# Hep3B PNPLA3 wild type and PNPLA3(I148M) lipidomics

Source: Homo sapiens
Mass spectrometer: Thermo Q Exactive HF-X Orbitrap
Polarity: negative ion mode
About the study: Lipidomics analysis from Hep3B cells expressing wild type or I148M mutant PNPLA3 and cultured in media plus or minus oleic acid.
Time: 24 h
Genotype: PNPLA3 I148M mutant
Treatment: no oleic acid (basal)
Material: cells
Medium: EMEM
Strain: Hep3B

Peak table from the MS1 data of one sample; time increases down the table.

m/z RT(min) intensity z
238.9315 20.56 1.4e5 -
797.6027 20.56 6.7e4 1
737.5806 20.56 5.7e4 -
762.6027 20.56 5.6e4 -
715.6136 20.56 4.7e4 1
280.8984 20.56 4.4e4 -
503.9357 20.56 4.3e4 -
472.9170 20.56 4.2e4 -
645.1503 20.56 4.2e4 -
400.9091 20.58 1.5e5 -
612.5636 20.58 8.6e4 -
979.7973 20.58 6.9e4 1
556.8806 20.58 4.7e4 -
273.9804 20.58 4.6e4 -
505.9395 20.58 4.0e4 -
230.9860 20.58 4.0e4 -
656.8851 20.59 1.3e5 -
234.9293 20.59 6.9e4 -
352.9880 20.59 4.3e4 -
572.9245 20.59 4.1e4 -
462.8796 20.59 4.1e4 -
583.5302 20.61 2.1e5 -
436.9492 20.61 9.7e4 -
538.9595 20.61 9.6e4 -
609.5580 20.61 9.1e4 -
667.6236 20.61 8.7e4 -
386.9396 20.61 7.6e4 -
793.6291 20.61 4.8e4 -
637.5905 20.61 3.9e4 -
692.7015 20.61 3.8e4 -
500.4384 20.62 1.0e5 -
569.5141 20.62 6.1e4 -
930.8477 20.62 5.1e4 -
931.8521 20.62 5.1e4 -
956.8651 20.62 4.8e4 -
958.8802 20.64 1.3e5 1
214.4069 20.64 6.5e4 -
932.8638 20.64 6.3e4 1
953.7818 20.68 1.3e5 1
225.0072 20.71 1.1e5 -
215.0045 20.71 8.1e4 -
893.7368 20.71 5.9e4 1
927.7664 20.71 5.7e4 -
299.0263 20.71 5.2e4 -
257.0518 20.71 4.7e4 -
268.9543 20.71 4.7e4 -
404.9290 20.73 1.0e5 1
336.9415 20.73 9.8e4 -
242.1760 20.73 6.8e4 -
217.0001 20.74 4.3e4 -
249.9778 20.76 2.1e5 -
955.7956 20.76 8.4e4 1
402.8847 20.77 3.9e4 -
851.7343 20.79 1.9e5 1
429.1506 20.81 5.1e4 -
210.9984 20.81 4.5e4 -
267.0099 20.82 1.7e5 -
359.0707 20.82 7.4e4 -
266.9323 20.82 5.3e4 -
204.9699 20.83 1.6e5 -
348.9540 20.83 1.0e5 -
214.4107 20.83 7.8e4 -
378.9183 20.85 3.0e5 -
240.9284 20.85 5.0e4 -
387.1023 20.85 4.7e4 -
464.9549 20.85 4.6e4 -
300.9019 20.85 4.5e4 -
248.9844 20.87 8.6e4 -
317.9511 20.87 8.1e4 -
469.9133 20.87 5.6e4 -
368.8895 20.87 5.0e4 -
488.8932 20.87 4.7e4 -
532.9425 20.87 3.8e4 -
521.9131 20.88 2.5e5 -
470.9720 20.88 1.1e5 -
392.9561 20.88 5.1e4 -
299.2591 20.88 4.0e4 -
332.9219 20.89 1.5e5 -
248.9361 20.89 7.2e4 -
1095.9062 20.89 5.1e4 -
597.5460 20.89 4.0e4 -
248.7134 20.89 3.9e4 -
248.9481 20.92 2.4e5 -
468.8965 20.92 1.1e5 -
371.0448 20.92 4.0e4 -
529.4716 20.94 3.9e4 -
400.9092 20.95 1.7e5 -
401.9253 20.95 5.1e4 -
297.0589 20.95 4.4e4 -
249.0318 20.97 2.2e5 -
536.8839 20.97 1.8e5 -
446.9056 20.97 1.8e5 -
286.0268 20.97 1.7e5 -
250.1083 20.97 1.3e5 -
247.8197 20.97 1.2e5 -
442.8941 20.97 1.1e5 -
296.8923 20.97 6.0e4 -
407.1686 20.97 5.7e4 -
376.9036 20.97 5.0e4 -
373.0496 20.97 4.7e4 -
444.8909 20.97 3.8e4 -
583.5305 20.98 2.1e5 -
306.9190 20.98 2.0e5 -
402.9845 20.98 1.8e5 -
248.8914 20.98 1.6e5 -
374.9066 20.98 1.5e5 -
639.5929 20.98 1.2e5 1
248.9797 20.98 1.0e5 -
569.5144 20.98 6.6e4 -
367.9605 20.98 6.4e4 -
435.8939 20.98 5.9e4 -
604.8717 20.98 5.2e4 -
265.9505 20.98 5.0e4 -
396.9676 20.98 4.5e4 -
280.8984 20.98 4.2e4 -
538.9595 21.00 1.1e5 -
522.9146 21.00 6.5e4 -
715.6132 21.00 6.0e4 1
1096.9090 21.00 4.9e4 -
352.9879 21.00 4.8e4 -
206.9421 21.00 4.5e4 -
505.9394 21.00 4.1e4 -
386.9394 21.01 8.6e4 -
541.4831 21.01 7.1e4 -
600.9293 21.01 4.3e4 -
581.1377 21.01 4.2e4 -
443.0622 21.01 3.9e4 -
640.9117 21.01 3.8e4 -
436.9492 21.03 1.1e5 -
736.5848 21.03 9.1e4 1
485.4197 21.03 8.1e4 1
719.5860 21.03 6.0e4 -
473.2824 21.03 4.8e4 -
588.8977 21.04 1.6e5 -
514.8929 21.04 1.3e5 -
649.6505 21.04 1.2e5 1
500.4386 21.04 1.1e5 -
510.8812 21.04 7.7e4 -
958.8809 21.04 7.2e4 1
572.9249 21.04 6.5e4 -
606.9473 21.04 5.6e4 -
578.8687 21.04 5.5e4 -
672.8597 21.04 4.9e4 -
674.9344 21.04 4.6e4 -
624.8673 21.04 4.4e4 -
813.5977 21.06 2.4e5 1
656.8853 21.06 1.8e5 -
797.6024 21.06 1.2e5 1
556.5017 21.06 1.2e5 -
793.6295 21.06 9.4e4 1
584.5328 21.06 8.8e4 -
859.5876 21.06 6.8e4 1
582.8805 21.06 6.8e4 -
762.6011 21.06 6.7e4 1
471.4041 21.06 5.5e4 1
724.8731 21.06 5.1e4 -
735.5816 21.07 1.5e5 -
581.5273 21.07 9.1e4 1
667.6238 21.07 8.4e4 1
273.9804 21.07 6.1e4 -
369.9648 21.07 5.7e4 -
498.9165 21.07 4.1e4 -
504.9364 21.09 3.1e5 -
274.9765 21.09 2.0e5 -
410.9515 21.09 6.7e4 -
612.5644 21.09 6.6e4 -
556.8807 21.09 6.0e4 -
757.6470 21.09 4.6e4 -
330.0360 21.09 4.0e4 -
528.4699 21.10 1.6e5 -
333.9380 21.10 8.1e4 -
430.9283 21.10 5.1e4 -
248.8876 21.12 2.1e5 -
249.0291 21.12 1.7e5 -
248.9699 21.12 1.1e5 -
357.0112 21.12 7.2e4 -
356.1439 21.12 4.3e4 -
330.9933 21.12 4.2e4 -
318.9518 21.12 3.8e4 -
248.9889 21.13 7.7e4 -
932.8641 21.13 7.0e4 1
257.0519 21.13 3.8e4 -
957.8126 21.15 1.8e5 1
248.9361 21.15 7.7e4 -
960.8955 21.16 6.8e4 1
362.9412 21.18 1.1e5 -
404.9291 21.18 8.4e4 -
336.9416 21.19 7.4e4 -
224.9989 21.19 4.0e4 -
225.0073 21.22 7.6e4 -
215.0046 21.22 4.6e4 -
249.0357 21.23 1.3e5 -
429.1505 21.23 5.7e4 -
895.7531 21.23 4.5e4 1
879.7662 21.26 1.7e5 1
249.0286 21.28 1.1e5 -
464.9546 21.30 7.0e4 -
308.9160 21.31 7.4e4 -
324.9685 21.31 3.9e4 -
446.9057 21.32 1.6e5 -
374.9066 21.32 1.4e5 -
514.8930 21.32 1.0e5 -
530.8673 21.32 4.3e4 -
582.8805 21.34 6.5e4 -
604.8715 21.34 6.2e4 -
624.8680 21.34 4.4e4 -
588.8977 21.35 2.0e5 -
663.6663 21.35 9.7e4 -
214.4072 21.35 5.8e4 -
556.8806 21.35 4.8e4 -
532.9429 21.35 3.9e4 -
528.9307 21.35 3.8e4 -
606.9473 21.37 7.9e4 -
297.0590 21.37 4.6e4 -
572.9244 21.40 5.6e4 -
510.8814 21.41 8.8e4 -
724.8731 21.41 6.5e4 -
578.8690 21.43 7.1e4 -
859.5877 21.44 1.0e5 1
672.8595 21.44 5.9e4 -
657.4744 21.44 4.2e4 -
813.5980 21.46 2.8e5 1
735.5819 21.46 2.0e5 1
797.6026 21.46 1.9e5 1
793.6293 21.46 1.1e5 1
762.6018 21.46 8.9e4 1
667.6238 21.46 7.8e4 -
843.5925 21.46 4.4e4 -
719.5869 21.47 6.8e4 1
640.9114 21.47 4.5e4 -
294.9501 21.49 2.5e5 1
715.6129 21.49 6.3e4 -
646.8569 21.49 5.5e4 -
674.9346 21.49 5.2e4 -
469.9129 21.49 4.7e4 -
695.6551 21.50 6.0e4 -
280.8983 21.50 5.4e4 -
248.8849 21.52 1.3e5 -
985.8439 21.53 7.7e4 1
960.8966 21.53 5.3e4 1
265.1478 21.53 4.9e4 -
472.9169 21.53 4.2e4 -
371.9011 21.56 5.0e4 -
328.9803 21.56 4.3e4 -
317.9512 21.58 7.8e4 -
362.9411 21.58 7.2e4 -
959.8279 21.58 7.0e4 1
248.9845 21.58 6.6e4 -
645.1503 21.58 3.8e4 -
248.8911 21.59 1.7e5 -
248.9754 21.59 1.4e5 -
248.9316 21.59 8.0e4 -
214.4109 21.59 7.8e4 -
430.0691 21.59 7.2e4 -
300.9020 21.59 5.4e4 -
306.9190 21.61 2.0e5 -
410.9515 21.61 6.0e4 -
240.9285 21.61 4.7e4 -
688.9571 21.61 4.4e4 -
248.7138 21.61 4.3e4 -
249.0328 21.62 2.1e5 -
248.9359 21.62 8.0e4 -
369.9647 21.62 5.7e4 -
273.9805 21.62 5.2e4 -
536.8839 21.64 2.0e5 -
513.4515 21.64 9.0e4 -
407.1687 21.64 5.4e4 -
368.8894 21.64 4.6e4 -
933.8134 21.64 4.5e4 -
444.8912 21.64 4.3e4 -
272.0193 21.64 4.1e4 -
527.4669 21.65 3.6e5 -
611.5622 21.65 1.4e5 1
333.9380 21.65 9.9e4 -
296.8927 21.65 7.0e4 -
640.5956 21.65 5.5e4 -
504.9364 21.67 3.3e5 1
499.4355 21.67 2.4e5 -
274.9766 21.67 1.9e5 -
468.8965 21.67 1.2e5 -
392.9560 21.67 5.5e4 -
352.9878 21.67 5.3e4 -
542.4859 21.67 4.8e4 -
798.6049 21.67 4.1e4 -
650.8684 21.67 4.0e4 -
723.6856 21.67 4.0e4 -
555.4987 21.68 2.8e5 -
656.8853 21.68 1.9e5 -
249.0291 21.68 1.4e5 -
538.9595 21.68 1.2e5 -
367.9605 21.68 5.8e4 -
285.0316 21.68 4.5e4 -
231.9852 21.68 4.4e4 -
364.8789 21.68 4.3e4 -
668.6261 21.68 4.1e4 -
298.9572 21.68 4.0e4 -
442.8939 21.70 1.2e5 -
376.9035 21.70 6.2e4 -
401.9254 21.70 6.0e4 -
672.8592 21.70 3.9e4 -
453.9261 21.71 4.4e4 -
907.7978 21.74 1.2e5 1
1000.8628 21.74 4.1e4 -
973.8438 21.77 8.4e4 1
336.9415 21.77 4.2e4 -
510.4971 21.82 1.1e5 -
559.4399 21.82 7.3e4 -
947.8284 21.82 5.8e4 1
567.5365 21.82 3.9e4 -
472.9166 21.82 3.8e4 -
677.6820 21.83 1.3e5 1
691.6973 21.83 1.1e5 -
242.9945 21.83 6.9e4 -
552.5443 21.83 6.0e4 1
312.1719 21.83 5.0e4 -
803.8222 21.83 4.9e4 -
720.7324 21.83 4.8e4 -
1097.9199 21.83 4.7e4 -
513.4333 21.83 4.6e4 -
767.7504 21.83 4.1e4 -
241.9960 21.85 1.3e5 2
705.7131 21.85 1.2e5 1
274.9764 21.85 1.1e5 -
435.8939 21.85 7.0e4 -
587.4714 21.85 5.7e4 1
739.7186 21.85 4.1e4 1
402.9846 21.86 1.8e5 1
733.7444 21.86 9.6e4 1
761.7753 21.86 6.6e4 -
486.9967 21.86 6.4e4 -
747.7602 21.87 7.3e4 -
594.5914 21.87 5.5e4 -
775.7910 21.87 5.1e4 1
664.6698 21.87 5.0e4 -
608.6069 21.87 4.5e4 -
636.6384 21.87 4.0e4 -
673.4813 21.87 3.9e4 -
334.9972 21.89 2.2e5 -
498.1530 21.89 6.8e4 1
531.4085 21.89 6.0e4 -
773.6426 21.89 5.5e4 1
692.7005 21.89 5.1e4 -
539.5046 21.89 5.0e4 -
1123.9356 21.89 4.4e4 1
1013.8754 21.90 1.5e5 1
719.7287 21.90 7.5e4 -
987.8595 21.92 6.5e4 -
359.0708 21.95 7.8e4 -
444.8910 21.95 4.6e4 -
248.9450 21.97 2.2e5 -
400.9091 21.97 1.5e5 -
470.9720 21.97 1.4e5 1
333.9379 21.97 7.8e4 -
214.4092 21.97 7.8e4 -
454.9265 21.97 4.0e4 -
436.9492 21.98 1.2e5 -
250.1085 21.98 7.9e4 -
247.8198 21.98 7.4e4 -
387.0109 21.98 4.3e4 -
286.0268 21.99 1.6e5 -
296.8927 21.99 8.0e4 -
392.9560 21.99 6.0e4 -
265.9506 21.99 5.5e4 -
696.6578 21.99 4.0e4 -
503.8816 21.99 3.9e4 -
473.2825 22.01 5.2e4 -
330.0361 22.01 3.8e4 -
536.8838 22.02 2.0e5 -
204.9700 22.02 1.1e5 -
248.8916 22.02 1.1e5 -
248.9797 22.02 6.9e4 -
367.9607 22.02 6.6e4 -
229.9055 22.02 6.5e4 -
248.9318 22.02 5.9e4 -
503.9355 22.02 4.2e4 -
504.9364 22.04 3.3e5 1
407.1688 22.04 6.0e4 -
640.9115 22.04 5.4e4 -
364.8791 22.04 5.2e4 -
274.9767 22.05 2.3e5 -
430.0691 22.05 7.4e4 -
410.9515 22.05 6.3e4 -
352.9879 22.05 4.2e4 -
469.9131 22.07 5.7e4 -
546.9267 22.07 4.4e4 -
244.9005 22.10 1.6e5 -
249.0292 22.10 1.1e5 -
723.6861 22.10 4.3e4 -
299.9797 22.10 3.9e4 -
273.9805 22.11 6.8e4 -
815.6048 22.17 7.4e4 -
763.6049 22.19 8.0e4 -
843.5928 22.19 5.9e4 1
797.6027 22.20 3.3e5 1
793.6292 22.20 1.5e5 1
859.5875 22.20 1.3e5 1
811.5821 22.22 3.9e4 -
248.9318 22.22 3.8e4 -
761.6048 22.25 5.8e4 -
789.8068 22.25 4.4e4 1
